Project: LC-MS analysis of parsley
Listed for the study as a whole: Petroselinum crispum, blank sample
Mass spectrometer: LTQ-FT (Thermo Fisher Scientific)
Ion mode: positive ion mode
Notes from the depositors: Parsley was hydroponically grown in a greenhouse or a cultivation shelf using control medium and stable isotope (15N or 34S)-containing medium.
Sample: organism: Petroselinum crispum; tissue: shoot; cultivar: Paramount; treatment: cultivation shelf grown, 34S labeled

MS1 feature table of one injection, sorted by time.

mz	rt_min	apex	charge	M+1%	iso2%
425.299	75.32	5.1e4	-	-	-
674.483	75.32	4.6e4	-	-	-
671.965	75.32	4.6e4	-	-	-
561.634	75.32	4.5e4	-	-	-
425.295	75.32	4.5e4	-	-	-
1129.405	75.32	4.4e4	-	-	-
1118.870	75.32	3.9e4	-	-	-
480.813	75.32	3.8e4	-	-	-
963.533	75.32	3.7e4	-	-	-
957.127	75.32	3.7e4	-	-	-
960.960	75.32	3.7e4	-	-	-
622.633	75.32	3.6e4	-	-	-
614.312	75.34	1.2e5	-	-	-
691.075	75.34	1.1e5	-	-	-
847.066	75.34	8.6e4	-	-	-
1353.993	75.34	6.3e4	-	-	-
1343.881	75.34	6.2e4	-	-	-
450.505	75.34	5.4e4	-	-	-
599.137	75.34	5.3e4	-	-	-
560.759	75.34	5.1e4	-	-	-
735.667	75.34	5.0e4	-	-	-
743.178	75.34	5.0e4	-	-	-
585.163	75.34	4.6e4	-	-	-
244.059	75.34	4.5e4	-	-	-
1122.206	75.34	3.8e4	-	-	-
287.095	75.37	1.4e5	1	15	61
789.811	75.37	9.1e4	-	-	-
599.636	75.37	6.7e4	-	-	-
394.915	75.37	6.4e4	-	-	-
921.441	75.37	5.4e4	-	-	-
593.653	75.37	5.4e4	-	-	-
622.238	75.37	4.8e4	-	-	-
425.289	75.37	4.7e4	-	-	-
479.592	75.37	3.9e4	-	-	-
502.613	75.39	1.0e5	-	-	-
490.133	75.39	9.9e4	-	-	-
601.639	75.39	6.2e4	-	-	-
394.911	75.39	5.9e4	-	-	-
460.729	75.39	5.0e4	-	-	-
368.585	75.39	4.7e4	-	-	-
737.197	75.42	4.4e4	-	-	-
470.122	75.42	4.3e4	2	46	-
660.395	75.42	3.9e4	-	-	-
478.605	75.45	4.5e4	-	-	-
821.215	75.45	3.6e4	2	76	-
691.102	75.47	1.2e5	-	-	-
517.185	75.47	7.7e4	-	-	-
678.174	75.47	4.4e4	2	70	-
670.187	75.47	4.3e4	2	78	-
813.230	75.50	9.0e4	2	102	-
767.210	75.50	7.4e4	1	48	-
614.326	75.53	8.7e4	-	-	-
751.236	75.53	8.6e4	1	33	-
552.894	75.53	7.7e4	-	-	-
711.243	75.53	4.2e4	1	41	-
614.310	75.58	5.6e4	-	-	-
615.404	75.87	5.3e4	1	45	11
614.293	75.90	3.8e4	-	-	-
696.416	75.93	1.2e5	1	37	11
701.371	75.93	3.9e4	1	43	-
661.379	75.96	9.4e4	1	31	7
717.345	75.99	4.1e4	1	34	-
614.326	76.04	4.3e4	-	-	-
614.318	76.09	6.4e4	-	-	-
402.357	76.09	5.7e4	1	24	-
502.629	76.09	3.7e4	-	-	-
221.173	76.15	9.5e4	1	6	-
439.331	76.15	5.2e4	1	29	-
614.334	76.17	8.6e4	-	-	-
552.902	76.17	8.2e4	-	-	-
691.122	76.17	7.1e4	-	-	-
502.639	76.17	5.0e4	-	-	-
789.847	76.17	4.4e4	-	-	-
614.304	76.20	6.8e4	-	-	-
552.875	76.20	5.5e4	-	-	-
502.612	76.20	3.7e4	-	-	-
261.196	76.22	5.5e4	1	20	-
614.291	76.25	6.0e4	-	-	-
691.077	76.25	4.8e4	-	-	-
552.863	76.25	4.7e4	-	-	-
691.089	76.28	5.8e4	-	-	-
691.104	76.33	5.3e4	-	-	-
715.274	76.41	6.0e4	1	41	11
186.185	76.66	3.9e4	-	-	-
186.185	76.69	4.5e4	1	12	-
186.185	76.76	5.1e4	1	13	-
545.251	76.96	6.5e4	1	29	5
529.277	76.99	6.0e4	-	-	-
545.385	77.44	3.8e4	1	32	-
679.389	77.49	4.7e4	1	39	12
489.306	77.51	8.6e4	-	-	-
506.332	77.54	7.2e4	1	23	-
471.295	77.57	8.8e4	1	27	-
327.253	77.57	3.7e4	1	16	-
1102.507	77.84	4.4e4	2	95	-
691.114	77.84	3.9e4	-	-	-
1469.420	77.88	1.1e5	3	229	-
552.903	77.88	4.4e4	-	-	-
691.128	77.88	4.2e4	-	-	-
614.315	77.92	5.4e4	-	-	-
